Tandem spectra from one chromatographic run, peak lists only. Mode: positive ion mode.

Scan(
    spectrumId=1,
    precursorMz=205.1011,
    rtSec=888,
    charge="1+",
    peaks=[(135.0805, 99), (135.1162, 66), (149.1327, 104), (162.9302, 66), (164.9204, 130), (177.0921, 82), (177.1282, 79), (187.9242, 89), (190.0773, 84), (203.0860, 253), (205.1014, 10000)]
)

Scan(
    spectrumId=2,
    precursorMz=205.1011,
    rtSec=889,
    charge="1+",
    peaks=[(81.0348, 2438), (93.0929, 826), (99.0692, 1075), (121.1026, 2817), (122.0483, 2281), (123.0689, 2498), (125.9488, 573), (135.1226, 4468), (139.9846, 500), (147.0400, 2830), (149.1096, 10000), (163.0703, 3923), (163.9929, 3235), (165.0819, 1420), (187.1447, 7007), (187.8950, 1544), (198.0283, 1335), (200.2254, 2206), (201.1728, 756), (202.2407, 1843), (203.1459, 1143)]
)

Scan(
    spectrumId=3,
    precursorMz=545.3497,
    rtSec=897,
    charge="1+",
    peaks=[(149.0603, 745), (203.0297, 1241), (240.0270, 959), (266.0871, 1017), (317.3593, 872), (319.9005, 1350), (320.8086, 1172), (333.2701, 1775), (335.0293, 802), (349.2643, 1311), (356.1803, 832), (357.0960, 751), (386.2785, 1676), (409.3591, 833), (458.9923, 3108), (460.3183, 2323), (461.2675, 909), (463.2935, 796), (485.0831, 1713), (486.1999, 1383), (487.9435, 1392), (489.2226, 875), (499.5232, 862), (500.9991, 1138), (503.2268, 1909), (513.5597, 800), (527.5335, 10000), (528.4313, 1580)]
)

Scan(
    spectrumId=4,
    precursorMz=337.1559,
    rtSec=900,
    peaks=[(99.0062, 240), (123.0615, 644), (149.0511, 634), (151.1184, 340), (167.1288, 325), (181.0393, 223), (189.1030, 410), (191.0506, 237), (194.9016, 228), (209.2217, 741), (219.1310, 527), (221.2273, 300), (235.2338, 1027), (241.1537, 527), (253.2793, 281), (263.1948, 542), (264.2817, 222), (273.1938, 444), (277.2914, 537), (279.1654, 1111), (281.1721, 2948), (283.2383, 375), (291.3338, 787), (293.1969, 563), (301.3380, 1879), (305.3177, 325), (319.2613, 10000), (320.2837, 1459)]
)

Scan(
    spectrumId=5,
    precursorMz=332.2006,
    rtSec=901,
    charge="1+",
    peaks=[(134.9103, 1326), (143.0542, 1526), (150.1518, 1537), (179.1221, 1545), (189.0262, 2017), (193.0222, 4995), (204.1694, 1360), (212.2159, 1184), (216.1047, 1857), (219.0699, 1213), (230.1751, 967), (244.2527, 1768), (247.1353, 4436), (255.0510, 2166), (256.0503, 1431), (261.1983, 916), (262.2794, 1008), (270.9105, 1837), (272.1969, 2008), (273.1996, 1404), (287.2073, 2267), (290.2997, 2603), (291.2364, 1656), (296.3541, 2610), (300.2589, 2019), (314.3283, 10000), (315.3230, 6143), (323.2834, 1231)]
)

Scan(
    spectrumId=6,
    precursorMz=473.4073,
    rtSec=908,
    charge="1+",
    peaks=[(163.9745, 765), (219.2547, 996), (239.1709, 1018), (248.1217, 1040), (248.9884, 2252), (257.3173, 1526), (265.1737, 1018), (302.2723, 848), (329.1186, 1034), (343.2834, 947), (354.2373, 997), (355.2776, 842), (367.1007, 1452), (371.2130, 1313), (374.3735, 845), (388.2093, 1043), (389.0026, 892), (410.2522, 1572), (413.2505, 3646), (414.2802, 817), (415.2664, 2516), (417.3643, 6121), (430.3258, 980), (431.2545, 6822), (438.8342, 913), (455.3749, 10000), (456.3751, 4600), (465.2084, 1810)]
)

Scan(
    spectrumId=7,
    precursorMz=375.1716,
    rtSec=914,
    peaks=[(263.0469, 2510), (319.1094, 10000), (375.1722, 9858)]
)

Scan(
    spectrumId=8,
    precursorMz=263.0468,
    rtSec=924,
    peaks=[(95.1289, 318), (97.1179, 163), (104.9726, 126), (121.0896, 343), (123.1135, 606), (133.0233, 187), (137.1407, 399), (147.1149, 275), (149.0952, 770), (151.1886, 435), (161.1457, 792), (163.1508, 783), (165.1590, 571), (167.2119, 281), (177.2107, 254), (187.2268, 156), (190.1808, 102), (191.2225, 165), (193.1088, 426), (205.1980, 236), (206.2065, 151), (207.1913, 527), (217.1674, 440), (221.0770, 292), (245.2564, 10000), (246.2769, 115)]
)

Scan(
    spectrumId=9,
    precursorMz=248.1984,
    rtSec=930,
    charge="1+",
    peaks=[(95.0888, 293), (107.0020, 313), (110.0921, 820), (124.1600, 1180), (126.9333, 399), (133.0346, 439), (135.0857, 1416), (136.0226, 638), (139.8928, 316), (150.1071, 1247), (158.9454, 557), (163.1157, 365), (164.2027, 352), (176.2023, 551), (178.1081, 797), (184.8767, 458), (188.1623, 808), (189.9505, 777), (192.0753, 1783), (193.0700, 1543), (206.1759, 1534), (207.0418, 715), (213.2016, 1628), (221.1879, 878), (225.0871, 870), (230.1140, 4155), (231.2512, 1740), (248.1956, 10000)]
)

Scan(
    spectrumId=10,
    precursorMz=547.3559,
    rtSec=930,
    peaks=[(95.0378, 1555), (128.9540, 1668), (133.0858, 7562), (165.0926, 1551), (166.0936, 1175), (177.1117, 2476), (182.0772, 1348), (207.9982, 10000), (291.2308, 2322), (292.2349, 4596), (340.2921, 3902), (375.1702, 2290), (407.8494, 1217), (431.2322, 1756), (460.2565, 1503), (534.2353, 1492)]
)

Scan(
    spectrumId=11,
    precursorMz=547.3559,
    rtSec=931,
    peaks=[(201.1746, 118), (208.0419, 422), (265.2722, 120), (291.2339, 112), (336.3759, 207), (393.3609, 124), (404.4115, 161), (407.3897, 504), (425.4476, 313), (460.3634, 154), (487.3509, 3845), (488.4149, 422), (489.4806, 197), (505.3427, 3479), (522.0851, 141), (525.5461, 140), (528.8007, 107), (529.5061, 934), (530.4515, 10000), (539.3242, 249)]
)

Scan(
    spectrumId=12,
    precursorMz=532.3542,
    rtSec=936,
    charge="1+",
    peaks=[(101.8543, 105), (136.8972, 112), (153.1703, 109), (195.0031, 193), (251.9818, 108), (254.1341, 109), (311.1356, 123), (313.0681, 127), (319.1048, 194), (320.1130, 295), (339.2891, 171), (351.0635, 109), (375.1716, 5513), (376.1750, 10000), (431.2344, 2263), (432.2377, 9966), (487.3012, 259), (488.3009, 4263), (532.3587, 243)]
)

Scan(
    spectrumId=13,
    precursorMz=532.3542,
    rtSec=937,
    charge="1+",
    peaks=[(431.2824, 607), (432.2538, 1907), (487.3604, 1672), (488.3058, 10000)]
)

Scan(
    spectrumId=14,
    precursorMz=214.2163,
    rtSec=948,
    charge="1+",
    peaks=[(73.9749, 378), (83.0808, 1911), (97.1113, 1643), (98.0937, 411), (99.9858, 391), (109.9802, 371), (115.1288, 483), (116.1152, 1946), (122.0506, 466), (154.1430, 2047), (157.0534, 512), (158.0797, 10000), (161.0930, 2100), (162.8904, 598), (170.1966, 392), (172.0294, 1641), (177.2184, 1589), (179.2144, 1506), (186.1385, 1345), (187.0469, 1614)]
)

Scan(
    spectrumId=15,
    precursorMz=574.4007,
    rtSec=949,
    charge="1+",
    peaks=[(197.1211, 575), (261.1604, 1870), (292.3509, 1528), (312.2946, 632), (353.1453, 594), (387.2816, 585), (389.3719, 8525), (399.7209, 762), (431.1698, 1764), (432.1132, 625), (448.3802, 861), (451.5387, 569), (479.2674, 685), (480.4536, 872), (486.3141, 1209), (487.3305, 10000), (488.3288, 1541), (490.4489, 695), (500.4346, 612), (511.8163, 527), (513.4369, 1497), (514.3788, 1127), (529.4808, 3237), (532.5906, 854), (548.6250, 587), (556.5687, 2925), (557.5524, 1493), (565.5068, 1115)]
)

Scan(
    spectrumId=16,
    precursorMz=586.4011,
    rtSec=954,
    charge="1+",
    peaks=[(173.0034, 231), (227.1917, 219), (309.2599, 365), (353.3210, 186), (414.4367, 274), (415.2659, 216), (421.4435, 171), (431.4278, 266), (467.4484, 179), (474.5145, 281), (481.5480, 277), (485.2405, 172), (487.4438, 2349), (500.3635, 242), (512.3392, 627), (525.3107, 558), (526.4249, 2219), (527.2773, 587), (529.5006, 207), (530.3594, 450), (532.4307, 193), (541.9218, 227), (544.2287, 206), (545.2212, 335), (547.3774, 554), (568.4829, 1694), (569.4984, 10000), (586.4028, 3450)]
)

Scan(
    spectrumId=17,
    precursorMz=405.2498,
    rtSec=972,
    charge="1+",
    peaks=[(128.9540, 239), (135.0658, 260), (140.1844, 115), (187.8513, 120), (219.1240, 359), (220.1077, 173), (278.0147, 128), (291.1941, 3345), (303.1811, 10000), (314.9429, 156), (321.1917, 1000), (375.2512, 6758), (402.0590, 108)]
)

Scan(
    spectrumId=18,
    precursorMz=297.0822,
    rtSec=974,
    peaks=[(91.1043, 144), (123.0646, 244), (141.0287, 724), (163.1487, 165), (165.1622, 152), (167.1546, 250), (181.1857, 1519), (183.2110, 177), (191.2173, 145), (193.1926, 463), (205.1794, 695), (219.0920, 10000), (233.2897, 289), (237.2420, 318), (238.2712, 122), (239.2254, 315), (241.0808, 165), (243.2801, 203), (251.1180, 186), (261.3005, 687), (262.2966, 272), (265.2585, 366), (269.3040, 119), (279.2295, 8481), (280.2014, 975), (281.0644, 7588), (283.1104, 118)]
)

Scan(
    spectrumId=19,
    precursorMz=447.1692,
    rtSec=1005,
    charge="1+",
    peaks=[(85.0924, 256), (99.0915, 365), (141.0824, 1165), (159.0065, 182), (177.0801, 292), (179.1313, 189), (193.2282, 255), (215.2221, 627), (221.1085, 165), (223.0390, 1117), (241.2357, 668), (253.1211, 167), (258.9816, 1197), (271.2198, 903), (279.1461, 2155), (279.9296, 232), (289.1650, 1418), (307.3452, 418), (334.1011, 179), (335.1908, 10000), (336.2650, 187), (387.3755, 287), (389.3841, 463), (391.1703, 8283), (392.1793, 689), (429.4981, 920), (430.4742, 402), (431.2372, 770)]
)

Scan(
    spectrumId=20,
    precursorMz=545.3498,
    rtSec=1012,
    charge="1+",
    peaks=[(167.9053, 418), (184.1145, 826), (185.1250, 568), (208.0308, 728), (289.1252, 599), (303.2496, 780), (315.1904, 652), (363.2581, 388), (396.3349, 422), (413.2547, 571), (428.2450, 372), (441.3078, 1486), (459.3304, 2742), (461.0568, 911), (463.2785, 660), (472.0371, 569), (483.2298, 1088), (485.3163, 10000), (487.3810, 1290), (490.4937, 436), (500.4761, 885), (503.3260, 483), (509.4087, 370), (515.4726, 1081), (527.2398, 7861), (528.3001, 3616), (530.2712, 649), (536.1555, 367)]
)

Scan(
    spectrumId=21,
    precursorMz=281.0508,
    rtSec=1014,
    peaks=[(108.9945, 233), (121.0536, 232), (123.0553, 341), (125.1178, 220), (128.0399, 269), (135.0305, 243), (149.1072, 416), (151.1231, 307), (156.1122, 236), (163.1194, 364), (165.0635, 441), (166.1207, 349), (170.1201, 230), (180.1836, 277), (182.0872, 228), (183.0912, 220), (184.1027, 265), (185.2043, 283), (197.0786, 279), (198.1282, 264), (199.2186, 220), (221.1571, 447), (225.1389, 333), (235.2547, 301), (245.1656, 3833), (246.2142, 3828), (263.1790, 10000), (264.1831, 9951)]
)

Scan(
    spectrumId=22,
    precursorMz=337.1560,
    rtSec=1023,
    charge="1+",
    peaks=[(123.1166, 406), (136.9107, 238), (137.1557, 267), (143.8631, 222), (151.0829, 253), (190.8013, 258), (202.0702, 239), (215.1437, 313), (277.1694, 226), (318.3931, 247), (319.2633, 547), (337.1557, 10000)]
)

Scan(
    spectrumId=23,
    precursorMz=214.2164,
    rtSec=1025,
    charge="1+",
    peaks=[(54.9673, 553), (57.0788, 871), (89.0759, 315), (97.0118, 1074), (105.0826, 286), (111.0733, 267), (114.1174, 1679), (117.0571, 767), (118.0909, 1317), (129.1010, 385), (129.9660, 832), (133.1035, 993), (139.0151, 343), (145.1255, 506), (152.1213, 292), (153.9958, 2727), (156.1795, 786), (157.1132, 2377), (158.0188, 4683), (161.1120, 1222), (169.8960, 564), (171.0233, 1642), (171.9731, 1737), (172.9863, 959), (178.1307, 334), (185.1409, 929), (196.1028, 10000), (197.1574, 5999)]
)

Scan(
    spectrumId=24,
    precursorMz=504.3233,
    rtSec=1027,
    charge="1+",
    peaks=[(96.0102, 428), (128.9533, 1097), (160.7969, 371), (215.9566, 359), (319.0124, 333), (319.1103, 1243), (329.7625, 328), (351.9875, 438), (375.1714, 10000), (380.9832, 367), (431.2322, 1493)]
)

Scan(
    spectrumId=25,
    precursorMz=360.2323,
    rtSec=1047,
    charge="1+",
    peaks=[(101.0974, 1538), (169.0452, 765), (178.9828, 987), (187.1389, 2553), (191.0573, 726), (201.1128, 1041), (227.1145, 791), (229.2578, 1277), (237.0509, 1344), (247.2999, 2059), (249.1274, 1433), (254.2198, 2217), (256.2762, 986), (274.9832, 5570), (275.8231, 1772), (284.7832, 2385), (289.2259, 1402), (290.2507, 1350), (300.0261, 3144), (303.2540, 2151), (315.2412, 7268), (316.1584, 1481), (317.3338, 1788), (325.2721, 4459), (327.3252, 1098), (332.3363, 1159), (342.4253, 10000), (343.3066, 5349)]
)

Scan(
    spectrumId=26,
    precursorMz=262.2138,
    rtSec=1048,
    peaks=[(104.9917, 123), (108.0438, 82), (112.9331, 81), (128.9537, 125), (137.1678, 71), (149.0596, 148), (151.1818, 83), (164.9222, 104), (170.1991, 78), (172.8181, 83), (172.8303, 79), (192.1106, 163), (244.1785, 149), (262.2139, 10000)]
)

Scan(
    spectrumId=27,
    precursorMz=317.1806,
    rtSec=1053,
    peaks=[(109.0684, 819), (116.9901, 5835), (118.0170, 7144), (119.0647, 1694), (123.0433, 686), (135.0658, 733), (148.9992, 1514), (161.1032, 807), (163.1988, 751), (177.1573, 895), (189.1878, 1073), (191.1625, 1626), (193.0419, 1716), (194.1720, 897), (195.1867, 1785), (197.1142, 749), (215.2568, 670), (217.1353, 740), (219.1123, 1183), (254.2852, 1450), (257.2566, 1076), (261.2010, 1458), (271.2281, 2834), (275.2164, 1415), (281.2606, 1133), (289.2945, 1069), (299.2225, 10000), (300.1954, 930)]
)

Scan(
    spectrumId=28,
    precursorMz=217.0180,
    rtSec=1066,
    peaks=[(83.1008, 542), (87.0930, 145), (95.0060, 873), (105.1014, 144), (111.0556, 383), (115.0440, 401), (117.1055, 359), (119.0442, 1067), (121.0547, 2185), (129.0439, 981), (133.0742, 3340), (137.1222, 139), (149.1013, 206), (155.1422, 5596), (157.0641, 3098), (158.0617, 540), (161.1411, 2620), (172.0417, 222), (173.0822, 8208), (173.7862, 749), (175.1420, 1208), (189.1319, 3247), (199.0957, 10000), (200.1037, 396)]
)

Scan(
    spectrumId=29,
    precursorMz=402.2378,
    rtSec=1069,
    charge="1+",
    peaks=[(100.0878, 843), (109.0807, 708), (132.9473, 636), (139.9978, 778), (235.1664, 1336), (270.9828, 792), (276.2288, 598), (280.2700, 624), (283.3524, 2362), (317.0677, 1808), (318.2241, 3772), (321.2188, 624), (322.2415, 1263), (328.1646, 1910), (331.2572, 824), (339.4159, 1034), (342.2298, 2085), (343.3498, 1860), (344.3181, 704), (347.0463, 861), (356.7003, 646), (357.3489, 2018), (358.9576, 1601), (366.3709, 1167), (367.4021, 986), (383.3423, 1140), (384.3481, 6694), (385.2299, 10000)]
)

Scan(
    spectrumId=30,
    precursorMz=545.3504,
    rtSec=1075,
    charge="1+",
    peaks=[(119.0982, 750), (184.0840, 760), (239.2556, 1169), (338.2635, 1128), (343.2395, 1106), (361.0294, 3076), (377.3434, 1165), (409.2793, 810), (433.4375, 1005), (441.3843, 2252), (443.2815, 784), (457.4428, 1033), (459.9718, 2437), (464.3812, 1652), (473.3183, 1285), (482.4719, 856), (485.4013, 7212), (487.4316, 1517), (489.4735, 1074), (501.2822, 1216), (503.7960, 797), (510.4481, 1343), (513.3719, 1180), (514.3797, 1682), (520.3135, 980), (527.4183, 10000), (528.3540, 9248), (536.9398, 2749)]
)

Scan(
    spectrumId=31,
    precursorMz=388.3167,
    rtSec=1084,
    peaks=[(135.0095, 574), (202.9478, 615), (205.1440, 537), (220.1368, 582), (232.1340, 518), (243.1351, 570), (256.1790, 1069), (265.1649, 602), (269.2542, 3252), (301.0113, 919), (302.9492, 781), (303.9351, 514), (315.2828, 549), (325.9276, 551), (328.2176, 787), (329.1843, 1248), (330.0571, 806), (331.1280, 616), (332.7206, 862), (343.2531, 3582), (344.1034, 699), (346.9144, 849), (352.1077, 954), (353.1403, 505), (360.2571, 1172), (370.3571, 4360), (371.3366, 10000), (372.0029, 1181)]
)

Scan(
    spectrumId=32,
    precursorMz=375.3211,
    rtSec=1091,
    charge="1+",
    peaks=[(78.9785, 786), (93.1040, 1810), (107.0671, 2686), (109.0157, 734), (111.0877, 1974), (123.1195, 1166), (125.0491, 2886), (135.0574, 5034), (142.0159, 1907), (153.0489, 2109), (155.1357, 2163), (170.0368, 2737), (172.0647, 6069), (177.1630, 572), (188.0432, 10000), (216.2032, 1820), (217.1028, 1500), (261.1460, 602), (289.2879, 659), (293.1889, 1671), (302.2145, 718), (316.1662, 970), (317.2522, 1024), (319.1130, 8101), (320.2126, 1249), (330.2557, 1047), (357.3291, 4724), (358.3500, 1687)]
)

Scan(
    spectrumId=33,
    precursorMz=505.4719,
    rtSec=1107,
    peaks=[(164.9969, 540), (243.2295, 404), (261.2069, 599), (278.2010, 2474), (279.1865, 1299), (293.2549, 405), (299.2205, 433), (329.2413, 475), (345.1951, 407), (349.2874, 412), (363.3800, 839), (364.3777, 6597), (371.3415, 459), (409.0715, 403), (417.3536, 962), (418.3990, 1753), (420.0754, 981), (446.4505, 964), (447.2857, 1919), (448.5073, 553), (450.2594, 839), (459.3839, 494), (461.3440, 408), (464.0142, 436), (487.2819, 6421), (488.3006, 10000), (488.9256, 1681), (489.7522, 1146)]
)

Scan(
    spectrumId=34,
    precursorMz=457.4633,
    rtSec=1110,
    peaks=[(228.1489, 5356), (229.1699, 10000), (230.1769, 5547), (247.1447, 142), (325.0223, 141), (372.1758, 250), (373.2018, 246), (383.1691, 132), (397.1818, 122), (399.1997, 111), (415.2673, 132), (421.3831, 256), (439.3311, 577), (440.4123, 295)]
)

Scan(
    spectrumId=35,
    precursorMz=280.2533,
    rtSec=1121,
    peaks=[(109.0576, 137), (137.1132, 166), (143.1449, 162), (149.0751, 238), (156.1274, 155), (157.1841, 148), (161.0624, 189), (163.2068, 164), (165.1257, 240), (178.1487, 256), (179.1520, 241), (181.1406, 188), (182.1393, 238), (183.1180, 157), (184.2290, 302), (195.2149, 147), (196.1675, 198), (197.1155, 144), (198.1577, 166), (206.1867, 291), (210.1736, 263), (223.2537, 212), (224.2462, 302), (243.2517, 403), (245.2354, 4355), (262.2193, 1164), (263.2455, 10000), (264.1913, 183)]
)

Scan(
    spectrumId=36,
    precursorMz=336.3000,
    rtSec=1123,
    peaks=[(138.1147, 1764), (161.9837, 904), (164.1445, 814), (181.0421, 656), (182.1522, 1208), (185.0952, 1596), (189.1491, 1085), (208.1601, 1146), (213.0921, 870), (223.2483, 692), (228.0920, 592), (231.0993, 999), (236.1071, 969), (237.0845, 700), (238.2354, 775), (249.0748, 632), (263.1663, 1501), (264.2665, 948), (265.1382, 2042), (266.0923, 941), (268.1170, 604), (276.3293, 2789), (278.2265, 1329), (294.1999, 2138), (295.3461, 576), (308.1806, 741), (318.2731, 10000), (319.1642, 2998)]
)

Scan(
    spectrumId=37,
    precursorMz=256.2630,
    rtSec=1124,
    peaks=[(105.1256, 821), (108.9441, 669), (116.0465, 1166), (126.0833, 549), (135.1341, 728), (143.0992, 572), (145.1291, 665), (149.0448, 1449), (155.1853, 1121), (159.0778, 747), (166.1384, 1243), (172.0868, 2219), (173.0804, 3706), (187.1434, 2073), (196.1351, 2175), (197.0810, 1483), (199.1984, 679), (201.1297, 849), (204.8033, 824), (210.2637, 3262), (211.1217, 891), (214.2009, 740), (215.1197, 879), (226.1066, 1373), (228.1581, 735), (238.1872, 8954), (239.2188, 10000), (240.1677, 620)]
)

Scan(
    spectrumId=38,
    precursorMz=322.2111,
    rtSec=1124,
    peaks=[(110.9049, 69), (122.1062, 65), (154.0157, 61), (181.0622, 64), (225.7423, 84), (246.2723, 76), (248.1565, 73), (322.2119, 10000)]
)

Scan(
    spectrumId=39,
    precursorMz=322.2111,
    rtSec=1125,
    peaks=[(96.9484, 505), (110.0205, 553), (137.0170, 412), (149.0417, 540), (150.1283, 440), (154.1939, 988), (165.1259, 575), (194.1438, 720), (196.1393, 1331), (235.1391, 1355), (238.1679, 1035), (244.2110, 821), (262.2750, 1614), (263.2407, 1045), (264.1378, 1204), (265.7186, 1638), (266.9875, 1142), (270.7961, 716), (271.9868, 406), (276.2359, 747), (281.1860, 933), (286.3066, 1007), (287.3132, 1034), (292.2737, 899), (304.3013, 10000), (305.3332, 6731), (308.1716, 558), (320.2743, 380)]
)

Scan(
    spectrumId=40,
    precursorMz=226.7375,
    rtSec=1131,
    peaks=[(95.1240, 298), (97.0364, 156), (107.0091, 178), (109.1145, 382), (114.0635, 305), (123.0799, 269), (127.0811, 224), (135.0612, 202), (139.1336, 124), (142.1849, 503), (152.1032, 157), (156.1399, 657), (167.1758, 432), (168.1621, 206), (173.1783, 139), (180.9178, 140), (184.0968, 104), (191.1482, 4612), (192.1926, 525), (208.1702, 855), (209.1360, 10000), (210.1564, 1230)]
)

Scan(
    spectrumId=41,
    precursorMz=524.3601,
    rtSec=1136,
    peaks=[(104.1066, 161), (184.0732, 10000), (185.0768, 2729), (186.0775, 2030), (273.1799, 476), (274.1835, 426), (506.3504, 298), (524.3626, 276)]
)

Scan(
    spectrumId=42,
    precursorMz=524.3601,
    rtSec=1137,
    peaks=[(124.9187, 146), (184.0397, 9712), (185.0212, 3289), (186.0402, 2263), (273.2618, 852), (274.2086, 662), (504.4735, 287), (506.4358, 10000), (507.5024, 190)]
)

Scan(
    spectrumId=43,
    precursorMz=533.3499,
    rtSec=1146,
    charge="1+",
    peaks=[(180.9334, 268), (200.9876, 272), (291.2831, 300), (305.2679, 352), (313.3186, 378), (319.3129, 267), (391.3741, 1410), (392.4019, 10000), (393.2787, 590), (403.2857, 609), (413.2730, 724), (431.2752, 863), (432.3483, 1159), (445.4124, 529), (451.2386, 330), (470.4710, 366), (473.5401, 742), (475.3764, 1655), (477.4458, 274), (487.4460, 444), (488.3761, 4739), (497.3385, 253), (505.4646, 303), (514.9433, 575), (515.5480, 2517), (516.4698, 1445), (525.0163, 1077), (533.3424, 4011)]
)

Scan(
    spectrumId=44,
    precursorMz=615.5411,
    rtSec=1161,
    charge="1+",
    peaks=[(140.0361, 451), (363.3440, 118), (364.3706, 193), (390.3020, 136), (415.2521, 145), (416.3657, 148), (460.5252, 372), (461.5452, 514), (475.4781, 311), (476.4694, 3228), (477.5274, 901), (501.5340, 110), (502.4920, 1857), (503.4657, 10000), (504.4856, 1580), (557.3292, 141), (597.4545, 153), (598.4867, 316), (600.6979, 232)]
)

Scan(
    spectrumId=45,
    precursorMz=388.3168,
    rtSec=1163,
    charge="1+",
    peaks=[(150.1884, 461), (159.8700, 511), (210.0995, 432), (214.1880, 493), (225.9324, 521), (233.1346, 475), (236.0651, 579), (266.2411, 631), (283.1051, 889), (285.1299, 574), (301.3404, 596), (304.1373, 619), (309.1014, 498), (317.3370, 608), (325.3535, 1445), (328.3732, 1625), (331.1906, 463), (332.2126, 2169), (340.2381, 626), (342.2265, 542), (343.2701, 3047), (345.2455, 833), (346.7210, 440), (352.3751, 499), (370.3084, 4729), (371.2953, 8018), (377.1033, 409), (388.3141, 10000)]
)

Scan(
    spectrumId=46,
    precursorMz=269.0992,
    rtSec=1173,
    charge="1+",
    peaks=[(71.0945, 246), (85.1187, 181), (109.1128, 292), (111.1349, 164), (123.0437, 269), (127.0119, 479), (137.1545, 406), (149.1709, 398), (151.1310, 341), (156.9495, 191), (163.1266, 291), (167.0935, 442), (181.0703, 245), (187.0022, 516), (191.1807, 215), (193.2500, 378), (195.1304, 184), (199.1737, 328), (201.2232, 276), (205.2333, 184), (209.1520, 627), (211.1916, 162), (215.1476, 225), (227.1653, 425), (233.1984, 2064), (251.1779, 5063), (252.2324, 1099), (269.0961, 10000)]
)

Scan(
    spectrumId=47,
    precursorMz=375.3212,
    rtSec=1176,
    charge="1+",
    peaks=[(97.1299, 1254), (109.1251, 1583), (123.0758, 998), (125.0580, 1875), (135.0441, 1188), (137.0724, 1603), (142.1102, 3331), (155.0136, 4007), (170.0536, 1202), (172.0669, 9358), (173.1152, 1693), (187.1732, 1112), (188.2048, 9424), (202.9586, 1030), (216.1785, 3439), (217.2373, 2450), (284.2839, 1148), (291.3426, 1226), (293.2520, 2086), (315.2932, 4538), (316.2649, 4236), (319.1911, 7853), (320.2467, 991), (333.1358, 1126), (334.1427, 3207), (347.3442, 3138), (357.3462, 10000), (358.3183, 4231)]
)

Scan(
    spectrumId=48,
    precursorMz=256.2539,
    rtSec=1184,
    peaks=[(110.0693, 133), (114.1361, 128), (115.0042, 143), (124.0538, 131), (125.1377, 154), (129.0479, 200), (136.0409, 173), (137.1366, 164), (139.1435, 189), (142.1001, 121), (143.1107, 193), (149.1094, 118), (150.1369, 219), (151.0610, 211), (157.1801, 201), (158.0855, 164), (164.1666, 163), (165.1263, 157), (171.1288, 141), (172.2119, 215), (186.1389, 179), (200.1395, 208), (219.2173, 637), (220.2652, 770), (221.2005, 4922), (238.1888, 1388), (239.2018, 10000), (239.9340, 126)]
)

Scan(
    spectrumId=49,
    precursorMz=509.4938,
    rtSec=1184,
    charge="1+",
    peaks=[(97.0995, 4197), (128.9546, 4872), (184.0735, 5309), (244.1937, 4180), (255.2533, 10000), (269.0093, 4428), (269.0299, 3799), (334.8849, 3942), (343.0043, 3972), (387.2204, 3871), (427.9703, 3820)]
)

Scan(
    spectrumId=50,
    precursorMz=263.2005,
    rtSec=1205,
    peaks=[(81.1104, 279), (95.1294, 330), (97.0999, 709), (107.0570, 384), (121.0872, 244), (123.0212, 1186), (134.9710, 4170), (137.0394, 442), (147.1152, 444), (149.1143, 2446), (151.1106, 1801), (161.1844, 726), (163.1974, 777), (165.1070, 1733), (175.1440, 4460), (177.0917, 274), (179.1358, 745), (189.1381, 1538), (193.1291, 447), (201.1561, 260), (203.1927, 1194), (205.1702, 282), (207.1340, 385), (217.2335, 464), (221.1576, 229), (227.2267, 235), (245.1681, 10000), (246.1504, 1224)]
)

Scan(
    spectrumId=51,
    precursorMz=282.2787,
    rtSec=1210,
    peaks=[(81.1123, 156), (95.0806, 184), (97.1357, 296), (109.0280, 217), (111.1284, 387), (113.9774, 245), (121.1038, 181), (125.0776, 225), (128.1409, 272), (135.1058, 303), (137.1226, 280), (142.1188, 251), (149.1710, 417), (151.1530, 315), (156.1353, 242), (163.1847, 385), (165.1250, 157), (167.1921, 139), (170.0905, 199), (177.2209, 270), (180.2068, 131), (184.1811, 214), (211.1631, 256), (212.2115, 221), (247.2615, 4973), (252.2592, 1460), (265.2690, 10000), (266.2252, 292)]
)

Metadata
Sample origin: Homo sapiens
MS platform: LTQ Orbitrap Velos
Time: 12 hours
Method: lipidomics, positive mode
Treatment: MERS-CoV delta4b mutant infection
Material: Calu-3 2B4 cells
Project: Human Calu-3 cell lipidome response to an icMERS coronavirus
